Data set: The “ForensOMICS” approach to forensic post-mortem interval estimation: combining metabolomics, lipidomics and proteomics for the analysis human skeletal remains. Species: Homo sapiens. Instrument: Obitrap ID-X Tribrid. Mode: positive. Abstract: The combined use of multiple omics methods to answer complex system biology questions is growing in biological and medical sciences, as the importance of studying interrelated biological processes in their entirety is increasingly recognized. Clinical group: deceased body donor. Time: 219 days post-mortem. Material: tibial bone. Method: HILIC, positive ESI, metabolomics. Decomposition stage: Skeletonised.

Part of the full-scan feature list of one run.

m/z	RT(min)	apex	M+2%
313.2360	1.70	1.1e5	-
605.3853	1.70	9.5e4	-
351.1800	1.70	8.8e4	-
346.2767	1.70	8.2e4	-
471.7951	1.70	8.0e4	-
512.3785	1.71	2.5e5	-
526.8954	1.71	2.3e5	-
354.2847	1.71	2.1e5	-
209.1532	1.71	1.9e5	-
312.2293	1.71	1.9e5	-
226.1797	1.71	1.9e5	-
330.2632	1.71	1.3e5	-
633.4605	1.71	1.3e5	-
593.0877	1.71	1.2e5	-
706.1707	1.71	9.9e4	-
685.4774	1.71	9.3e4	-
479.3088	1.71	8.9e4	-
189.1117	1.71	8.0e4	-
325.2245	1.72	2.4e5	-
598.4880	1.72	1.7e5	-
133.1008	1.72	1.3e5	-
409.3713	1.72	1.1e5	-
691.4642	1.72	1.1e5	-
360.2379	1.72	9.2e4	-
331.0016	1.72	8.9e4	-
471.3652	1.72	8.9e4	-
573.4327	1.72	8.1e4	-
750.5474	1.73	2.5e5	-
391.3419	1.73	2.3e5	-
410.3740	1.73	2.0e5	-
732.4468	1.73	1.4e5	-
285.2056	1.73	1.4e5	-
323.2112	1.73	1.3e5	-
302.2319	1.73	1.2e5	-
289.2731	1.73	1.1e5	-
632.1524	1.73	9.9e4	-
291.2315	1.73	8.6e4	-
341.2673	1.73	6.4e4	-
666.4695	1.74	2.4e5	-
329.0045	1.74	2.3e5	-
688.4838	1.74	2.3e5	-
776.4726	1.74	1.8e5	-
784.5316	1.74	1.6e5	-
228.2317	1.74	1.2e5	-
250.9995	1.74	1.1e5	-
227.1274	1.74	8.4e4	-
235.1688	1.74	6.4e4	-
710.4960	1.75	2.2e5	-
443.3346	1.75	1.9e5	-
540.3311	1.75	1.5e5	-
247.1899	1.75	1.3e5	-
399.3083	1.75	1.2e5	-
508.4018	1.75	9.8e4	-
275.2576	1.75	8.2e4	-
478.4100	1.75	7.3e4	-
820.4980	1.76	2.4e5	-
421.3523	1.76	2.4e5	-
496.3843	1.76	2.4e5	-
768.5380	1.76	2.4e5	-
584.3573	1.76	2.2e5	-
754.5227	1.76	2.0e5	-
356.2794	1.76	1.9e5	-
407.3367	1.76	1.7e5	-
790.5506	1.76	1.7e5	-
400.3059	1.76	1.7e5	-
366.3216	1.76	1.4e5	-
487.3601	1.76	1.2e5	-
858.0982	1.76	1.1e5	-
563.7371	1.76	1.1e5	-
339.2527	1.76	1.1e5	-
349.2947	1.76	1.1e5	-
384.3111	1.76	8.4e4	-
736.5331	1.76	8.4e4	-
289.2157	1.76	7.4e4	-
149.0958	1.76	6.8e4	-
351.2145	1.76	6.3e4	-
322.1854	1.77	2.3e5	-
584.4363	1.77	2.1e5	-
352.3058	1.77	2.1e5	-
299.1097	1.77	1.8e5	-
366.2851	1.77	1.7e5	-
283.1898	1.77	1.6e5	-
777.0371	1.77	1.2e5	-
324.2737	1.77	1.2e5	-
311.2212	1.77	1.1e5	-
494.4048	1.77	8.1e4	-
133.0856	1.77	6.3e4	-
488.3583	1.78	2.5e5	-
100.5208	1.78	2.5e5	-
294.2633	1.78	2.2e5	-
335.2785	1.78	2.2e5	-
100.5229	1.78	2.2e5	-
592.7528	1.78	2.0e5	-
370.3316	1.78	1.8e5	-
733.0106	1.78	1.5e5	-
879.6106	1.78	1.3e5	-
646.4666	1.78	1.2e5	-
394.3163	1.78	1.2e5	-
538.4307	1.78	1.0e5	-
303.2315	1.78	8.0e4	-
901.6243	1.78	7.6e4	-
194.1172	1.78	6.7e4	-
105.4148	1.80	1.9e5	-
279.1948	1.80	1.8e5	-
105.4126	1.80	1.7e5	-
440.3581	1.80	1.5e5	-
568.3991	1.80	1.2e5	-
100.6324	1.80	1.2e5	-
100.6343	1.80	1.1e5	-
253.1793	1.80	8.3e4	-
607.0935	1.81	1.8e5	-
461.3643	1.81	1.7e5	-
716.5147	1.81	1.4e5	-
110.3044	1.81	1.4e5	-
105.5245	1.81	1.2e5	-
110.3066	1.81	1.2e5	-
539.3835	1.81	1.0e5	-
533.7173	1.82	1.9e5	-
120.0880	1.82	1.7e5	-
115.1962	1.82	1.5e5	-
295.2262	1.82	2.4e5	-
485.3824	1.82	1.8e5	-
120.0904	1.82	1.5e5	-
142.8587	1.83	2.0e5	-
134.7634	1.84	1.9e5	-
159.3694	1.85	2.5e5	-
573.9348	1.85	1.8e5	-
211.1325	1.97	2.4e5	-
198.1848	1.97	2.2e5	-
552.3365	1.97	2.1e5	-
267.1578	1.97	1.8e5	-
266.1722	1.97	1.7e5	-
515.3637	1.97	1.6e5	-
293.2105	1.97	1.1e5	-
593.3678	1.99	2.3e5	-
295.1528	1.99	2.4e5	-
933.1387	1.99	2.2e5	-
198.1485	1.99	2.1e5	-
744.5605	1.99	2.0e5	-
772.6133	1.99	2.0e5	-
816.6390	1.99	2.0e5	-
295.2109	1.99	1.8e5	-
117.0908	1.99	1.7e5	-
351.2157	1.99	1.5e5	-
733.4547	1.99	1.5e5	-
755.4674	1.99	1.4e5	-
295.2262	1.99	1.3e5	-
640.5351	1.99	1.2e5	-
832.6350	1.99	1.1e5	-
365.1946	1.99	1.1e5	-
920.6856	1.99	1.0e5	-
759.5139	1.99	1.0e5	-
569.8939	1.99	1.0e5	-
741.9580	1.99	9.3e4	-
121.9659	2.00	2.4e5	-
207.1223	2.00	2.4e5	-
103.9553	2.00	2.2e5	-
258.2786	2.00	2.0e5	-
186.2213	2.00	1.9e5	-
283.1519	2.00	1.6e5	-
744.8384	2.00	1.4e5	-
128.0703	2.00	1.0e5	-
296.1278	2.00	9.1e4	-
329.3154	2.01	1.2e5	-
187.1073	2.02	2.4e5	-
960.5933	2.03	1.1e5	-
431.3112	2.04	2.5e5	-
669.7539	2.04	2.1e5	-
951.5879	2.04	1.9e5	-
473.2987	2.04	1.7e5	-
449.6237	2.04	1.7e5	-
298.0703	2.04	1.1e5	-
267.1796	2.05	2.5e5	-
240.1491	2.05	2.3e5	-
253.1638	2.05	2.3e5	-
229.1540	2.05	2.1e5	-
474.2899	2.05	2.1e5	-
170.1172	2.05	1.7e5	-
916.5661	2.05	1.6e5	-
165.1019	2.05	1.4e5	-
134.0630	2.05	1.4e5	-
221.1379	2.05	1.3e5	-
203.0809	2.05	1.3e5	-
123.1164	2.05	1.2e5	-
458.6236	2.05	1.2e5	-
277.1904	2.05	1.1e5	-
103.0750	2.05	1.1e5	-
518.0806	2.05	1.0e5	-
197.1280	2.05	9.6e4	-
167.1062	2.05	9.3e4	-
367.2699	2.05	8.9e4	-
225.1229	2.05	8.8e4	-
239.1385	2.05	8.0e4	-
451.7893	2.06	2.0e5	-
303.8831	2.06	1.8e5	-
521.7720	2.06	1.4e5	-
518.3159	2.06	1.3e5	-
649.9089	2.06	1.1e5	-
250.1068	2.06	9.3e4	-
186.1120	2.06	7.9e4	-
